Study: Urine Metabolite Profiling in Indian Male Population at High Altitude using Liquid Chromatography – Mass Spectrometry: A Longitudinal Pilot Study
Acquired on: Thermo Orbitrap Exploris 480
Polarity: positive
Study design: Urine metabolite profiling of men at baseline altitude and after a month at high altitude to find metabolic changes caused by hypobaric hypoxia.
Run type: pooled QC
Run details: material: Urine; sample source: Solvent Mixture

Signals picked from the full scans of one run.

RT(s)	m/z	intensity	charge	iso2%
53	129.1024	1.4e7	-	-
53	248.1133	9.1e6	-	-
53	150.0776	8.3e6	-	-
53	247.1405	7.0e6	-	-
53	278.1239	6.4e6	-	-
53	148.0970	5.6e6	-	-
53	110.0602	4.8e6	-	-
53	256.0936	3.6e6	-	-
53	187.0580	3.5e6	-	-
53	349.1110	3.5e6	-	-
53	543.1331	2.8e6	-	-
53	195.1342	2.7e6	-	-
53	219.0842	2.6e6	-	-
53	228.0983	2.1e6	-	-
53	697.2281	2.0e6	-	-
53	204.0870	2.0e6	-	-
53	485.1378	2.0e6	-	-
53	375.0540	2.0e6	-	-
53	127.0868	2.0e6	-	-
54	114.0552	1.1e7	-	-
54	527.1591	9.3e6	1	-
54	142.1229	8.8e6	-	-
54	161.0923	6.2e6	-	-
54	194.0484	5.1e6	-	-
54	353.1349	3.9e6	-	-
54	216.0982	3.9e6	-	-
54	314.0850	3.4e6	-	-
54	238.0384	2.7e6	-	-
54	195.0743	2.6e6	-	-
54	224.0591	2.5e6	-	-
54	199.0717	2.3e6	-	-
54	260.0883	2.2e6	-	-
54	626.2273	2.1e6	-	-
54	185.0424	2.0e6	-	-
54	256.0914	2.0e6	-	-
54	142.9389	1.9e6	-	-
54	183.0688	1.9e6	-	-
55	154.0977	1.8e7	-	-
55	167.0930	1.1e7	-	-
55	283.0421	7.0e6	-	-
55	189.0736	5.8e6	-	-
55	189.0472	4.3e6	-	-
55	254.0888	4.1e6	-	-
55	111.0554	3.0e6	-	-
55	109.0319	2.6e6	-	-
55	390.1528	2.5e6	-	-
55	604.2455	2.0e6	-	-
55	246.1452	1.9e6	-	-
56	277.0935	1.8e7	-	-
56	211.0693	1.8e7	-	-
56	203.0352	1.7e7	-	-
56	156.0769	1.5e7	1	-
56	188.1032	1.2e7	-	-
56	170.0926	1.1e7	-	-
56	189.0873	9.3e6	-	-
56	163.0426	8.7e6	1	-
56	201.1601	8.5e6	-	-
56	194.1008	4.9e6	-	-
56	291.1068	4.8e6	-	-
56	186.0876	4.4e6	-	-
56	369.1298	4.0e6	-	-
56	351.0321	3.7e6	-	-
56	227.0433	3.5e6	-	-
56	371.1138	3.4e6	-	-
56	132.0657	3.3e6	-	-
56	211.1053	3.0e6	-	-
56	158.0926	2.7e6	-	-
56	387.0088	2.5e6	-	-
56	307.0808	2.3e6	-	-
56	270.1219	2.2e6	-	-
56	219.0091	2.1e6	-	-
56	216.0304	2.0e6	-	-
56	192.0328	2.0e6	-	-
57	181.0722	8.0e6	-	-
57	100.0758	7.5e6	-	-
57	261.1449	7.2e6	-	-
57	689.2117	6.2e6	1	-
57	231.1707	6.0e6	-	-
57	115.0503	5.2e6	-	-
57	128.0820	5.0e6	-	-
57	126.0915	4.9e6	-	-
57	133.0610	4.9e6	-	-
57	631.0779	3.5e6	-	-
57	172.0607	3.4e6	-	-
57	380.1184	3.4e6	-	-
57	402.9828	3.1e6	-	-
57	218.1270	2.8e6	-	-
57	241.1299	2.7e6	-	-
57	369.0428	2.6e6	-	-
57	155.0430	2.0e6	-	-
58	269.0748	1.0e7	1	-
58	283.0332	9.3e6	-	-
58	245.0772	6.1e6	-	-
58	102.0915	6.0e6	-	-
58	185.1287	5.7e6	-	-
58	209.0560	4.6e6	-	-
58	256.1045	4.1e6	-	-
58	239.1395	2.9e6	-	-
58	313.0527	2.4e6	-	-
58	147.0897	2.1e6	-	-
